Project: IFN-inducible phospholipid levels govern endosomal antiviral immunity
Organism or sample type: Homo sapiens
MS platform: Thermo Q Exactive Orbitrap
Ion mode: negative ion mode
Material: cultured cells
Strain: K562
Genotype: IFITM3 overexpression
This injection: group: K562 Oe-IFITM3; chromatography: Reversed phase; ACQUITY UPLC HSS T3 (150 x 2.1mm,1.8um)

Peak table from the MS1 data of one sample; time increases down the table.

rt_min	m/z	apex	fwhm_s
7.27	381.248	5.1e3	18
7.27	167.107	4.6e3	18
7.27	437.109	4.6e3	30
7.27	192.114	4.1e3	11
7.27	229.110	3.8e3	7
7.27	394.177	3.8e3	10
7.27	234.983	3.8e3	7
7.28	571.351	9.1e3	7
7.28	255.223	4.8e3	5
7.28	448.139	4.5e3	25
7.28	238.949	4.0e3	13
7.29	407.917	4.5e3	11
7.29	395.267	4.5e3	12
7.29	774.533	4.0e3	8
7.29	301.240	4.0e3	6
7.29	461.100	3.8e3	7
7.30	195.139	5.2e3	17
7.30	165.103	4.0e3	9
7.30	846.625	3.8e3	6
7.32	1380.997	4.9e3	26
7.32	438.940	4.0e3	9
7.32	214.153	3.8e3	12
7.33	150.067	1.7e4	22
7.34	187.098	2.0e4	9
7.34	622.338	4.4e3	7
7.34	299.160	3.8e3	18
7.35	283.172	6.8e3	7
7.35	311.203	6.4e3	3
7.35	593.163	4.7e3	18
7.35	373.012	4.4e3	12
7.37	480.311	5.4e3	4
7.37	255.161	4.6e3	35
7.38	186.158	6.6e3	14
7.38	178.966	4.6e3	47
7.38	157.051	3.9e3	7
7.39	489.280	2.9e4	4
7.39	166.993	3.8e3	6
7.40	664.422	2.4e4	6
7.41	508.150	4.8e3	13
7.41	210.067	4.3e3	4
